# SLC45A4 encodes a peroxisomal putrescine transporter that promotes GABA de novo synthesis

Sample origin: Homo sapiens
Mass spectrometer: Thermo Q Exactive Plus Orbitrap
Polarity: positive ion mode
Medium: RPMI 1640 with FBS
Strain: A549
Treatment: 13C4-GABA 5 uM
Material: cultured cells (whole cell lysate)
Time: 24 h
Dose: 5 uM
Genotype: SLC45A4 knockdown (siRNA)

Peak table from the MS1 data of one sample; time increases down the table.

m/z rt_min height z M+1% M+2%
396.899 6.17 4.4e4 - - -
371.315 6.17 3.7e4 - - -
223.999 6.17 3.5e4 - - -
84.912 6.17 3.5e4 - - -
736.674 6.17 3.1e4 - - -
374.808 6.18 2.5e5 - - -
336.852 6.18 2.3e5 - - -
330.818 6.18 2.0e5 - - -
474.905 6.18 2.0e5 - - -
279.952 6.18 1.9e5 - - -
312.901 6.18 1.9e5 - - -
222.899 6.18 1.5e5 - - -
336.889 6.18 1.3e5 - - -
320.876 6.18 1.1e5 - - -
191.050 6.18 8.0e4 - - -
588.859 6.18 7.8e4 - - -
412.764 6.18 7.7e4 - - -
354.081 6.18 7.6e4 - - -
192.906 6.18 7.1e4 - - -
478.741 6.18 5.9e4 - - -
576.698 6.18 5.8e4 - - -
98.926 6.18 5.8e4 - - -
314.844 6.18 5.3e4 - - -
410.878 6.18 5.2e4 - - -
630.780 6.18 5.1e4 - - -
634.739 6.18 5.0e4 - - -
302.904 6.18 4.8e4 - - -
206.006 6.18 4.4e4 - - -
590.857 6.18 4.0e4 - - -
171.973 6.18 3.3e4 - - -
378.890 6.18 3.3e4 - - -
338.831 6.18 2.5e5 - - -
374.826 6.18 1.6e5 - - -
140.959 6.18 1.5e5 - - -
269.039 6.18 1.2e5 - - -
314.897 6.18 9.0e4 - - -
129.649 6.18 8.6e4 - - -
472.784 6.18 8.4e4 - - -
376.805 6.18 8.1e4 - - -
243.099 6.18 6.7e4 - - -
352.893 6.18 6.6e4 - - -
322.141 6.18 6.5e4 - - -
416.873 6.18 5.6e4 - - -
279.081 6.18 4.7e4 - - -
237.891 6.18 3.8e4 - - -
217.047 6.18 3.8e4 - - -
474.783 6.18 3.8e4 - - -
420.867 6.18 3.1e4 - - -
180.871 6.19 1.8e5 - - -
277.104 6.19 1.1e5 - - -
474.764 6.19 9.9e4 - - -
267.118 6.19 6.6e4 - - -
119.925 6.19 5.6e4 - - -
674.674 6.19 5.0e4 - - -
287.088 6.19 3.4e4 - - -
383.107 6.19 3.1e4 - - -
317.114 6.19 2.2e5 1 20 -
156.042 6.19 2.0e5 - - -
222.000 6.19 1.5e5 - - -
378.785 6.19 1.2e5 - - -
409.270 6.19 1.0e5 - - -
393.909 6.19 9.8e4 - - -
238.982 6.19 9.5e4 - - -
414.743 6.19 6.9e4 - - -
190.055 6.19 6.9e4 - - -
268.110 6.19 5.7e4 - - -
175.180 6.19 5.5e4 - - -
440.785 6.19 5.4e4 - - -
166.950 6.19 4.5e4 - - -
303.120 6.19 4.1e4 - - -
281.951 6.19 4.1e4 - - -
457.270 6.19 4.0e4 - - -
438.806 6.19 3.1e4 - - -
159.659 6.20 2.6e5 - - -
638.698 6.20 1.3e5 - - -
340.829 6.20 8.4e4 - - -
538.743 6.20 8.1e4 - - -
432.840 6.20 7.5e4 - - -
192.966 6.20 6.0e4 - - -
338.849 6.20 5.7e4 - - -
425.285 6.20 5.1e4 - - -
167.166 6.20 5.1e4 - - -
238.875 6.20 4.6e4 - - -
360.813 6.20 4.4e4 - - -
475.907 6.20 4.4e4 - - -
488.807 6.20 4.3e4 - - -
325.142 6.20 4.2e4 - - -
414.761 6.20 4.0e4 - - -
98.072 6.20 3.7e4 - - -
370.753 6.20 3.6e4 - - -
574.719 6.20 3.1e4 - - -
348.156 6.20 3.0e4 - - -
122.964 6.20 5.7e4 - - -
540.741 6.20 4.6e4 - - -
172.979 6.20 3.9e4 - - -
317.135 6.20 3.5e4 - - -
182.009 6.20 3.4e4 - - -
318.895 6.21 1.1e5 - - -
347.182 6.21 9.0e4 - - -
229.083 6.21 6.7e4 - - -
612.816 6.21 5.4e4 - - -
476.762 6.21 4.9e4 - - -
136.991 6.21 4.5e4 - - -
247.094 6.21 3.5e4 - - -
329.208 6.22 1.2e5 - - -
272.200 6.22 5.4e4 - - -
178.673 6.22 3.9e4 - - -
159.970 6.22 3.3e4 - - -
298.813 6.22 6.1e4 - - -
130.123 6.22 5.3e4 - - -
155.643 6.23 4.9e4 - - -
167.656 6.23 4.3e4 - - -
223.173 6.23 3.7e4 - - -
422.289 6.23 3.0e4 - - -
204.226 6.23 1.7e5 - - -
334.864 6.23 1.1e5 - - -
202.087 6.24 2.7e5 - - -
231.254 6.24 1.4e5 - - -
277.826 6.24 4.5e4 - - -
211.161 6.24 3.4e4 - - -
208.110 6.24 3.3e4 - - -
202.097 6.24 4.9e4 - - -
234.088 6.24 4.0e4 - - -
178.035 6.24 3.1e4 - - -
223.191 6.26 1.6e5 - - -
205.047 6.26 3.1e4 - - -
180.974 6.26 4.2e4 - - -
107.622 6.26 3.9e4 - - -
273.073 6.26 3.7e4 - - -
214.962 6.27 9.9e4 - - -
167.145 6.27 6.0e4 - - -
187.120 6.27 4.4e4 - - -
216.867 6.27 8.5e4 - - -
157.097 6.27 7.5e4 - - -
162.114 6.27 4.4e4 - - -
248.169 6.27 3.2e4 - - -
252.918 6.28 5.5e4 - - -
266.018 6.28 3.9e4 - - -
166.135 6.28 1.0e5 - - -
488.056 6.28 6.0e4 - - -
292.853 6.28 5.0e4 - - -
235.012 6.28 3.4e4 - - -
164.141 6.29 2.4e5 - - -
147.162 6.29 5.8e4 - - -
161.110 6.29 5.4e4 - - -
170.154 6.30 1.6e5 - - -
163.125 6.30 4.5e4 - - -
550.894 6.30 3.5e4 - - -
211.012 6.31 1.2e5 - - -
291.096 6.31 4.5e4 - - -
202.180 6.31 5.2e4 - - -
154.645 6.32 1.2e5 - - -
298.948 6.32 3.5e4 - - -
205.047 6.32 3.4e4 - - -
168.154 6.32 2.1e5 - - -
485.229 6.32 3.0e4 - - -
222.112 6.34 5.4e4 - - -
135.097 6.34 3.6e4 - - -
201.002 6.34 3.3e4 - - -
112.087 6.35 3.4e4 - - -
166.086 6.35 4.8e4 - - -
157.133 6.35 3.3e4 - - -
202.000 6.35 3.1e4 - - -
381.252 6.36 5.4e4 - - -
127.123 6.36 3.7e4 - - -
186.112 6.37 3.5e4 - - -
94.071 6.37 3.2e4 - - -
232.657 6.37 3.0e4 - - -
147.112 6.37 7.3e4 - - -
334.921 6.37 5.2e4 - - -
196.126 6.37 4.4e4 - - -
168.656 6.37 4.1e4 - - -
101.060 6.37 3.2e4 - - -
198.185 6.37 3.1e4 - - -
332.148 6.38 1.3e5 - - -
240.180 6.38 9.3e4 - - -
90.055 6.38 5.2e4 - - -
230.247 6.38 4.6e4 - - -
214.987 6.38 4.2e4 - - -
296.242 6.38 3.8e4 - - -
87.056 6.38 6.8e4 - - -
401.206 6.38 4.6e4 - - -
235.153 6.38 3.2e4 - - -
247.226 6.39 4.9e4 - - -
534.918 6.39 4.4e4 - - -
84.081 6.40 4.3e4 - - -
183.032 6.40 4.2e4 - - -
172.097 6.40 3.7e4 - - -
278.122 6.40 3.0e4 - - -
264.253 6.41 4.7e4 - - -
127.050 6.41 3.6e4 - - -
302.196 6.41 3.3e4 - - -
196.154 6.41 1.6e5 - - -
158.972 6.41 5.5e4 - - -
147.080 6.41 3.5e4 - - -
157.049 6.41 3.4e4 - - -
259.153 6.41 3.2e4 - - -
452.917 6.42 6.8e4 - - -
239.148 6.42 5.0e4 - - -
105.034 6.42 4.1e4 - - -
436.341 6.42 3.7e4 - - -
245.042 6.42 3.4e4 - - -
228.195 6.43 1.3e5 - - -
150.112 6.43 6.3e4 - - -
444.379 6.43 6.1e4 - - -
165.965 6.43 4.8e4 - - -
379.991 6.43 4.3e4 - - -
388.341 6.43 4.3e4 - - -
141.065 6.43 3.4e4 - - -
237.944 6.43 3.4e4 - - -
354.941 6.43 1.3e5 - - -
210.169 6.43 1.1e5 - - -
419.274 6.43 9.5e4 1 21 -
436.941 6.43 7.5e4 - - -
117.091 6.43 4.5e4 - - -
252.188 6.43 4.1e4 - - -
291.252 6.43 3.7e4 - - -
202.000 6.43 3.6e4 - - -
143.081 6.43 3.5e4 - - -
340.996 6.43 3.5e4 - - -
395.967 6.43 3.4e4 - - -
112.979 6.43 3.3e4 - - -
224.128 6.43 3.1e4 - - -
323.039 6.44 9.3e4 - - -
226.180 6.44 7.1e4 - - -
282.013 6.44 6.6e4 - - -
92.071 6.44 5.5e4 - - -
208.075 6.44 4.3e4 - - -
170.117 6.44 3.7e4 - - -
297.903 6.44 3.5e4 - - -
223.096 6.44 3.4e4 - - -
144.982 6.44 2.4e5 - - -
158.025 6.44 2.2e5 - - -
168.123 6.44 1.9e5 - - -
238.201 6.44 1.2e5 - - -
322.185 6.44 1.1e5 - - -
308.279 6.44 9.9e4 - - -
339.017 6.44 7.5e4 - - -
139.050 6.44 5.4e4 - - -
219.017 6.44 4.6e4 - - -
194.146 6.44 3.7e4 - - -
180.995 6.44 3.6e4 - - -
336.310 6.44 3.5e4 - - -
159.970 6.44 3.5e4 - - -
325.019 6.44 3.3e4 - - -
307.062 6.44 3.1e4 - - -
360.180 6.45 2.5e5 1 23 -
294.154 6.45 1.2e5 - - -
146.980 6.45 1.1e5 - - -
284.185 6.45 1.1e5 - - -
431.383 6.45 6.0e4 - - -
244.190 6.45 5.8e4 - - -
156.138 6.45 5.6e4 - - -
371.315 6.45 5.5e4 - - -
309.226 6.45 5.0e4 - - -
326.253 6.45 4.9e4 - - -
255.980 6.45 4.6e4 - - -
256.154 6.45 4.1e4 - - -
399.250 6.45 4.1e4 - - -
124.076 6.45 4.0e4 - - -
211.096 6.45 3.8e4 - - -
184.003 6.45 3.8e4 - - -
200.128 6.45 3.8e4 - - -
416.372 6.45 3.8e4 - - -
344.157 6.45 3.6e4 - - -
296.953 6.45 3.5e4 - - -
292.284 6.45 3.1e4 - - -
297.990 6.46 1.8e5 - - -
388.211 6.46 1.2e5 1 28 -
212.149 6.46 1.0e5 - - -
281.029 6.46 6.9e4 - - -
125.071 6.46 5.6e4 - - -
240.130 6.46 5.3e4 - - -
130.086 6.46 4.9e4 - - -
139.018 6.46 4.8e4 - - -
239.018 6.46 4.7e4 - - -
182.117 6.46 4.1e4 - - -
146.081 6.46 4.0e4 - - -
240.002 6.46 3.5e4 - - -
165.112 6.46 3.4e4 - - -
164.078 6.46 3.2e4 - - -
169.133 6.46 3.1e4 - - -
256.175 6.46 5.7e4 - - -
299.970 6.46 4.8e4 - - -
310.222 6.46 4.7e4 - - -
298.107 6.46 3.2e4 - - -
518.944 6.46 3.1e4 - - -
146.117 6.47 2.7e5 - - -
106.086 6.47 1.6e5 - - -
178.122 6.47 9.0e4 - - -
117.066 6.47 6.6e4 - - -
121.067 6.47 6.5e4 - - -
103.043 6.47 6.0e4 - - -
119.073 6.47 5.5e4 - - -
125.025 6.47 4.5e4 - - -
203.995 6.47 4.5e4 - - -
113.071 6.47 4.3e4 - - -
89.060 6.47 4.1e4 - - -
458.932 6.47 3.9e4 - - -
156.102 6.47 3.8e4 - - -
256.964 6.47 3.2e4 - - -
263.978 6.47 3.2e4 - - -
200.893 6.47 6.4e4 - - -
264.975 6.47 5.7e4 - - -
79.044 6.47 5.6e4 - - -
89.079 6.47 5.5e4 - - -
97.992 6.47 3.9e4 - - -
338.964 6.48 9.8e4 - - -
318.947 6.48 8.2e4 - - -
160.181 6.48 6.3e4 - - -
322.989 6.48 5.8e4 - - -
364.016 6.48 4.6e4 - - -
266.865 6.48 4.3e4 - - -
99.092 6.48 4.0e4 - - -
123.941 6.48 3.0e4 - - -
129.139 6.49 2.5e5 - - -
420.968 6.49 8.6e4 - - -
404.992 6.49 6.9e4 - - -
486.995 6.49 3.9e4 - - -
184.920 6.49 2.0e5 - - -
360.957 6.49 1.8e5 - - -
442.960 6.49 1.1e5 - - -
241.973 6.49 4.1e4 - - -
80.954 6.49 3.3e4 - - -
250.891 6.50 1.6e5 - - -
198.989 6.50 1.6e5 - - -
226.930 6.50 1.2e5 - - -
286.941 6.50 8.5e4 - - -
334.873 6.50 5.6e4 - - -
312.891 6.50 5.6e4 - - -
290.883 6.50 4.2e4 - - -
208.025 6.50 1.2e5 - - -
239.977 6.50 1.0e5 - - -
240.975 6.50 8.8e4 - - -
225.997 6.50 7.1e4 - - -
516.971 6.50 6.9e4 - - -
408.937 6.50 6.7e4 - - -
332.894 6.50 5.5e4 - - -
162.907 6.50 4.5e4 - - -
89.108 6.51 1.9e5 - - -
72.081 6.51 1.4e5 - - -
340.881 6.51 1.3e5 - - -
112.112 6.51 1.3e5 - - -
239.088 6.51 1.2e5 - - -
402.882 6.51 1.1e5 - - -
274.936 6.51 1.1e5 - - -
282.949 6.51 1.0e5 - - -
91.441 6.51 9.7e4 - - -
526.882 6.51 9.6e4 - - -
240.999 6.51 9.5e4 - - -
146.925 6.51 9.4e4 - - -
129.052 6.51 8.4e4 - - -
464.882 6.51 7.6e4 - - -
239.665 6.51 7.5e4 - - -
486.863 6.51 6.7e4 - - -
213.109 6.51 6.3e4 - - -
184.971 6.51 4.4e4 - - -
154.645 6.51 2.5e5 - - -
380.899 6.51 2.4e5 - - -
266.922 6.51 2.0e5 - - -
157.083 6.51 1.9e5 - - -
165.000 6.51 1.6e5 - - -
450.948 6.51 1.5e5 - - -
462.902 6.51 1.4e5 - - -
524.902 6.51 1.3e5 - - -
107.967 6.51 1.2e5 - - -
323.002 6.51 1.2e5 - - -
363.954 6.51 1.2e5 - - -
313.234 6.51 1.1e5 - - -
422.884 6.51 1.1e5 - - -
129.649 6.51 9.7e4 - - -
140.068 6.51 9.0e4 - - -
269.208 6.51 8.4e4 - - -
490.940 6.51 7.3e4 - - -
364.952 6.51 6.2e4 - - -
378.920 6.52 2.7e5 - - -
466.979 6.52 2.0e5 - - -
270.956 6.52 1.7e5 - - -
438.942 6.52 1.5e5 - - -
187.119 6.52 1.5e5 - - -
356.912 6.52 1.3e5 - - -
393.297 6.52 1.2e5 - - -
212.935 6.52 1.1e5 - - -
628.887 6.52 1.1e5 - - -
266.974 6.52 8.3e4 - - -
300.945 6.52 6.8e4 - - -
280.953 6.52 2.7e5 - - -
390.935 6.52 2.2e5 - - -
522.923 6.52 2.1e5 - - -
400.902 6.52 2.0e5 - - -
362.956 6.52 1.6e5 - - -
626.908 6.52 1.5e5 - - -
544.905 6.52 1.4e5 - - -
438.916 6.52 1.3e5 - - -
251.952 6.52 1.2e5 - - -
708.910 6.52 1.1e5 - - -
484.884 6.52 9.0e4 - - -
331.208 6.52 8.8e4 - - -
648.890 6.52 8.8e4 - - -
519.967 6.52 8.4e4 - - -
